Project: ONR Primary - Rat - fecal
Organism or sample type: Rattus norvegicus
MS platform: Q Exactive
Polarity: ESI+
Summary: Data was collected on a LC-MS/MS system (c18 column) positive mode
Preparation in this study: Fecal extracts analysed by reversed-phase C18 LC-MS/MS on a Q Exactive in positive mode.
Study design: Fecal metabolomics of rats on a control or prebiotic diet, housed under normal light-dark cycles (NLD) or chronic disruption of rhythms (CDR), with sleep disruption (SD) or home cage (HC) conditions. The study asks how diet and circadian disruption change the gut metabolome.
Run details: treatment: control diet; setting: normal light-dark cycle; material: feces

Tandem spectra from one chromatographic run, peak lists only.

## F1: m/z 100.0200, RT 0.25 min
	{55.055, 3}
	{56.050, 6}
	{56.965, 11}
	{58.954, 35}
	{58.998, 65}
	{59.999, 5}
	{77.009, 46}
	{82.014, 100}
	{83.014, 6}
	{95.019, 9}

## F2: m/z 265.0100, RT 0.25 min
	{98.975, 40}
	{116.986, 16}
	{144.981, 25}
	{158.997, 43}
	{162.992, 22}
	{177.007, 20}
	{190.989, 12}
	{200.973, 19}
	{218.984, 100}
	{219.985, 16}

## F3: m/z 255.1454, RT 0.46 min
	{70.065, 33}
	{81.034, 25}
	{84.081, 22}
	{116.071, 20}
	{123.092, 100}
	{140.082, 28}
	{150.092, 27}
	{195.113, 47}
	{196.095, 67}
	{209.129, 28}

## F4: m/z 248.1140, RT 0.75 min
	{84.960, 15}
	{174.900, 3}
	{192.911, 13}
	{210.922, 3}
	{215.080, 3}
	{217.096, 2}
	{220.906, 3}
	{224.927, 2}
	{230.104, 12}
	{248.114, 100}

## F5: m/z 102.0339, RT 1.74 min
	{56.965, 26}
	{60.045, 4}
	{60.958, 4}
	{71.952, 15}
	{74.060, 5}
	{78.998, 2}
	{79.018, 7}
	{84.960, 100}
	{88.023, 2}
	{97.008, 13}

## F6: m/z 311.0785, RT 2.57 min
	{107.085, 4}
	{220.844, 3}
	{222.158, 4}
	{251.180, 6}
	{311.079, 100}

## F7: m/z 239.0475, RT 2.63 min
	{59.983, 6}
	{72.937, 14}
	{89.060, 8}
	{113.964, 26}
	{175.006, 8}
	{193.016, 53}
	{198.021, 100}
	{216.032, 88}
	{239.048, 9}

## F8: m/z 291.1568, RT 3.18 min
	{64.945, 4}
	{137.875, 5}
	{166.087, 88}
	{166.124, 6}
	{227.140, 6}
	{273.189, 7}
	{279.239, 5}
	{291.157, 100}

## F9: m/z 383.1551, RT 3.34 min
	{52.062, 3}
	{57.903, 3}
	{66.892, 3}
	{80.106, 4}
	{91.913, 6}
	{180.103, 7}
	{226.045, 100}
	{311.200, 5}
	{383.156, 74}

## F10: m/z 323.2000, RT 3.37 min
	{95.086, 4}
	{107.895, 3}
	{108.081, 69}
	{150.091, 5}
	{156.102, 5}
	{166.086, 5}
	{168.102, 100}
	{169.105, 4}
	{180.102, 22}
	{245.165, 4}

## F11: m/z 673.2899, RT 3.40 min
	{83.086, 3}
	{126.091, 3}
	{271.144, 4}
	{285.159, 8}
	{343.165, 41}
	{344.173, 100}
	{345.177, 12}
	{469.257, 3}
	{548.207, 4}
	{673.289, 9}

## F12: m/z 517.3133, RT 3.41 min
	{95.085, 7}
	{112.884, 8}
	{169.894, 6}
	{350.423, 7}
	{409.274, 28}
	{410.276, 23}
	{427.284, 12}
	{428.288, 7}
	{466.940, 7}
	{517.321, 100}

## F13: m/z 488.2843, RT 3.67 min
	{93.069, 1}
	{110.071, 10}
	{125.067, 1}
	{168.101, 2}
	{178.098, 28}
	{180.102, 3}
	{184.108, 6}
	{196.108, 100}
	{197.111, 5}
	{345.145, 7}

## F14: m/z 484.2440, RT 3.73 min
	{71.053, 3}
	{91.910, 3}
	{110.841, 3}
	{116.948, 3}
	{173.133, 3}
	{343.062, 3}
	{353.248, 4}
	{355.762, 3}
	{359.161, 100}
	{360.163, 12}

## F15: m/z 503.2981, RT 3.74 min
	{69.070, 6}
	{92.922, 5}
	{171.912, 6}
	{197.769, 7}
	{209.105, 12}
	{214.050, 6}
	{333.182, 13}
	{357.949, 6}
	{485.283, 9}
	{503.294, 100}

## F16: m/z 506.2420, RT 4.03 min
	{95.086, 3}
	{171.092, 12}
	{383.191, 5}
	{401.199, 11}
	{419.211, 5}
	{437.220, 5}
	{465.214, 25}
	{483.227, 100}
	{484.232, 13}
	{501.239, 5}

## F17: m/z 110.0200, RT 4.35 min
	{67.055, 8}
	{72.937, 2}
	{77.999, 11}
	{81.070, 3}
	{86.007, 2}
	{87.004, 100}
	{88.005, 3}
	{90.948, 2}
	{96.009, 10}

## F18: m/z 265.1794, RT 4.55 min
	{81.070, 33}
	{93.070, 13}
	{107.086, 12}
	{109.065, 11}
	{121.101, 29}
	{131.086, 11}
	{145.102, 11}
	{149.096, 11}
	{211.148, 31}
	{265.178, 100}

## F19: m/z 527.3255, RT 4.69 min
	{53.973, 6}
	{107.918, 6}
	{192.828, 7}
	{237.093, 6}
	{324.402, 7}
	{342.217, 100}
	{384.227, 45}
	{388.222, 11}
	{402.240, 15}
	{469.733, 7}

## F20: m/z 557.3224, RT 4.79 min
	{108.081, 11}
	{150.092, 5}
	{168.102, 100}
	{180.103, 15}
	{229.123, 4}
	{247.133, 96}
	{248.138, 4}
	{265.144, 21}
	{293.186, 54}
	{294.188, 6}

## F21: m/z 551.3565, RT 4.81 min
	{134.096, 100}
	{135.136, 7}
	{158.928, 7}
	{180.102, 77}
	{259.181, 14}
	{410.776, 8}

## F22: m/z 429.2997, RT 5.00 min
	{81.070, 25}
	{95.086, 33}
	{107.085, 33}
	{121.101, 26}
	{133.101, 28}
	{135.117, 25}
	{177.164, 24}
	{187.148, 26}
	{411.290, 54}
	{429.304, 100}

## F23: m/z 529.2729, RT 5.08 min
	{355.189, 43}
	{409.182, 16}
	{411.198, 85}
	{412.201, 11}
	{429.209, 100}
	{430.217, 11}
	{447.220, 48}
	{465.288, 9}
	{511.338, 11}
	{519.276, 9}

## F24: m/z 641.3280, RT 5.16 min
	{202.084, 2}
	{212.066, 37}
	{224.066, 100}
	{225.070, 5}
	{315.168, 17}
	{316.172, 2}
	{337.150, 62}
	{338.152, 4}
	{349.150, 9}
	{641.326, 2}

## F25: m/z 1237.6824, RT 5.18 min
	{148.073, 14}
	{202.084, 72}
	{212.066, 22}
	{224.066, 99}
	{315.168, 100}
	{327.168, 17}
	{337.150, 72}
	{349.151, 8}
	{619.348, 13}
	{641.333, 9}

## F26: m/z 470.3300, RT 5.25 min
	{57.070, 2}
	{89.060, 3}
	{109.101, 2}
	{133.086, 3}
	{171.138, 100}
	{172.141, 3}
	{429.231, 14}
	{430.234, 2}
	{447.243, 47}
	{448.245, 6}

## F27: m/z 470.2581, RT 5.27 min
	{80.948, 4}
	{81.070, 4}
	{132.101, 3}
	{145.101, 4}
	{171.138, 17}
	{253.196, 4}
	{318.706, 3}
	{429.231, 30}
	{447.242, 100}
	{448.246, 18}

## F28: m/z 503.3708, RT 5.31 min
	{146.285, 5}
	{393.148, 6}
	{435.250, 12}
	{503.378, 100}

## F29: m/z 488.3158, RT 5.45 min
	{406.833, 4}
	{488.316, 100}

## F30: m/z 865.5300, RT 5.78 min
	{71.071, 2}
	{80.948, 100}
	{91.911, 2}
	{97.023, 1}
	{105.854, 1}
	{105.888, 1}
	{261.175, 2}
	{437.263, 14}
	{473.241, 38}
	{590.849, 2}

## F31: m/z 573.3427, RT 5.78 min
	{146.058, 19}
	{148.073, 23}
	{202.084, 100}
	{203.088, 6}
	{281.163, 3}
	{315.168, 61}
	{316.172, 6}
	{327.168, 26}
	{437.264, 11}
	{573.338, 10}

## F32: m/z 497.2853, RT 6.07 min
	{85.925, 6}
	{90.977, 100}
	{115.975, 5}
	{121.099, 6}
	{177.187, 6}
	{238.069, 6}
	{253.081, 6}
	{266.017, 6}
	{455.315, 12}
	{456.318, 9}

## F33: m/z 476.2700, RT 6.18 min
	{64.978, 5}
	{120.966, 9}
	{195.003, 18}
	{312.216, 5}
	{313.273, 35}
	{344.185, 5}
	{415.223, 30}
	{433.232, 100}
	{448.661, 5}
	{476.275, 23}

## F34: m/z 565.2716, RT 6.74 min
	{64.978, 15}
	{90.977, 6}
	{113.965, 1}
	{158.964, 56}
	{252.817, 2}
	{424.977, 2}
	{429.298, 100}
	{430.301, 15}
	{444.512, 1}
	{544.949, 2}

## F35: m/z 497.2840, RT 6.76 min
	{51.000, 3}
	{90.977, 100}
	{109.144, 4}
	{117.911, 4}
	{184.073, 5}
	{429.298, 93}
	{433.263, 21}
	{451.274, 8}
	{455.312, 5}

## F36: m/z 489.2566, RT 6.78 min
	{80.948, 12}
	{90.977, 52}
	{310.721, 14}
	{313.154, 16}
	{421.268, 100}
	{489.262, 16}

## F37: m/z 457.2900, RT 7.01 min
	{91.912, 4}
	{104.927, 3}
	{115.037, 60}
	{116.041, 12}
	{117.041, 3}
	{189.128, 3}
	{326.189, 3}
	{364.294, 3}
	{455.709, 3}
	{457.288, 100}

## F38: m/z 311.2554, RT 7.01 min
	{119.914, 7}
	{199.142, 6}
	{292.263, 42}
	{293.265, 12}
	{311.255, 100}

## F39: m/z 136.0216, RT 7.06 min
	{70.942, 3}
	{88.964, 2}
	{93.070, 3}
	{107.085, 3}
	{109.075, 2}
	{111.968, 5}
	{136.022, 100}

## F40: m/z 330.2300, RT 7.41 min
	{90.977, 24}
	{91.912, 6}
	{153.003, 10}
	{155.019, 22}
	{169.922, 6}
	{171.014, 100}
	{215.780, 6}
	{220.935, 6}
	{239.112, 37}
	{307.212, 10}

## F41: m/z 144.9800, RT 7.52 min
	{62.929, 19}
	{103.956, 12}
	{121.966, 100}
	{122.970, 1}
	{144.982, 5}

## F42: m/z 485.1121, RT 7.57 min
	{105.122, 2}
	{207.266, 2}
	{317.159, 2}
	{334.975, 2}
	{485.113, 100}

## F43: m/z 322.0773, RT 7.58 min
	{148.855, 2}
	{281.052, 12}
	{283.030, 17}
	{284.036, 2}
	{299.061, 100}
	{300.063, 15}

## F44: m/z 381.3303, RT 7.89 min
	{78.036, 3}
	{91.912, 4}
	{129.048, 19}
	{145.043, 25}
	{381.330, 100}

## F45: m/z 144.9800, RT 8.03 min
	{62.930, 19}
	{103.956, 12}
	{121.966, 100}
	{122.970, 1}
	{144.982, 5}

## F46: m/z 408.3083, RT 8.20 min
	{81.019, 100}
	{94.026, 37}
	{150.089, 14}
	{164.105, 13}
	{178.121, 12}
	{192.135, 12}
	{206.152, 11}
	{236.162, 17}
	{250.178, 66}
	{266.173, 22}

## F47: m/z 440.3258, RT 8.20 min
	{90.977, 8}
	{158.034, 20}
	{158.965, 2}
	{218.075, 1}
	{305.280, 8}
	{337.041, 1}
	{371.226, 1}
	{440.326, 100}

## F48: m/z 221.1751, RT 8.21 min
	{81.019, 27}
	{94.026, 32}
	{138.959, 35}
	{156.970, 100}
	{172.930, 5}

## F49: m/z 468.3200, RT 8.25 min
	{54.920, 4}
	{56.993, 3}
	{74.876, 4}
	{172.051, 5}
	{264.272, 5}
	{319.262, 21}
	{324.950, 4}
	{335.180, 4}
	{468.321, 100}

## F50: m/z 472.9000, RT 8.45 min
	{52.966, 5}
	{64.978, 87}
	{86.115, 4}
	{90.977, 11}
	{200.952, 100}
	{289.211, 6}

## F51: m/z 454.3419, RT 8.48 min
	{172.050, 14}
	{213.088, 4}
	{246.850, 1}
	{305.281, 11}
	{454.343, 100}

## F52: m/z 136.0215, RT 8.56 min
	{53.998, 3}
	{55.980, 3}
	{62.890, 3}
	{68.027, 3}
	{102.124, 3}
	{119.061, 3}
	{136.022, 100}

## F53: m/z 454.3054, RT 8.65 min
	{90.977, 5}
	{98.913, 4}
	{186.064, 6}
	{268.729, 4}
	{291.230, 41}
	{454.300, 100}

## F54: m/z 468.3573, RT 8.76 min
	{61.931, 1}
	{161.991, 1}
	{186.065, 12}
	{209.134, 1}
	{284.049, 1}
	{305.281, 9}
	{306.286, 1}
	{439.791, 1}
	{468.358, 100}

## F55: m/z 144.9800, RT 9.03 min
	{62.930, 18}
	{103.956, 13}
	{121.966, 100}
	{122.970, 1}
	{144.982, 6}

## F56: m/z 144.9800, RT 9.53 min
	{62.929, 19}
	{80.939, 1}
	{103.956, 12}
	{121.966, 100}
	{122.970, 1}
	{144.982, 6}

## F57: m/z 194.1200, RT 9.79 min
	{58.066, 10}
	{135.044, 62}
	{136.047, 5}
	{148.884, 5}
	{194.117, 100}

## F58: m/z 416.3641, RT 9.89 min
	{102.931, 4}
	{150.068, 18}
	{151.076, 100}
	{152.081, 7}
	{177.091, 13}
	{191.107, 28}
	{205.122, 5}
	{253.871, 4}
	{316.194, 4}
	{416.364, 41}

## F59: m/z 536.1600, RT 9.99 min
	{73.047, 15}
	{91.057, 23}
	{149.045, 20}
	{167.055, 42}
	{195.970, 10}
	{281.050, 13}
	{299.061, 100}
	{300.062, 13}
	{344.978, 14}
	{415.037, 10}

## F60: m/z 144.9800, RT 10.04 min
	{62.929, 19}
	{103.956, 14}
	{121.966, 100}
	{122.970, 1}
	{144.982, 6}

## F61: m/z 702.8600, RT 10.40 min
	{90.977, 61}
	{118.077, 5}
	{158.964, 73}
	{226.952, 100}

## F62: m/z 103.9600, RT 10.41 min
	{62.929, 100}
	{66.942, 4}

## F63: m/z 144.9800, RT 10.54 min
	{62.929, 19}
	{103.956, 14}
	{121.966, 100}
	{122.970, 1}
	{144.982, 5}

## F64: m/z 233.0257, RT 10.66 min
	{61.078, 5}
	{78.967, 5}
	{80.909, 5}
	{84.889, 5}
	{87.977, 53}
	{104.008, 100}
	{105.004, 10}
	{147.014, 15}
	{148.906, 6}
	{173.141, 6}

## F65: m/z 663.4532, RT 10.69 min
	{57.070, 29}
	{112.023, 6}
	{320.181, 7}
	{327.079, 32}
	{383.141, 50}
	{439.203, 74}
	{495.267, 100}
	{496.267, 12}
	{551.334, 40}
	{607.390, 9}

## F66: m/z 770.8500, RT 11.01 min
	{90.977, 40}
	{91.118, 6}
	{156.875, 6}
	{158.964, 62}
	{226.952, 100}
	{346.147, 7}
	{362.928, 10}
	{379.002, 7}

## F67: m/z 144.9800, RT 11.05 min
	{62.929, 20}
	{103.956, 19}
	{121.966, 100}
	{122.970, 1}
	{131.962, 1}
	{144.982, 4}

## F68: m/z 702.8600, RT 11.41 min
	{90.977, 60}
	{158.964, 70}
	{226.952, 100}
	{291.240, 6}
	{318.777, 6}
	{404.461, 7}
	{419.014, 7}
	{434.466, 8}
	{465.240, 7}
	{526.371, 8}

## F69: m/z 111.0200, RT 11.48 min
	{69.045, 100}
	{71.016, 6}
	{88.004, 7}

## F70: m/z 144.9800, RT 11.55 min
	{62.930, 20}
	{103.956, 19}
	{121.966, 100}
	{122.970, 1}
	{131.962, 1}
	{144.982, 4}

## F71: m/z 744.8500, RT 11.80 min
	{64.978, 60}
	{90.977, 6}
	{91.910, 1}
	{158.964, 3}
	{200.952, 100}
	{226.952, 5}
	{336.927, 27}
	{404.917, 2}
	{496.767, 1}
	{621.309, 1}

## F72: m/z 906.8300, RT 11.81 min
	{78.098, 4}
	{90.977, 39}
	{158.964, 51}
	{198.097, 4}
	{217.040, 4}
	{226.932, 7}
	{226.952, 100}
	{362.927, 24}
	{430.917, 6}
	{725.637, 4}
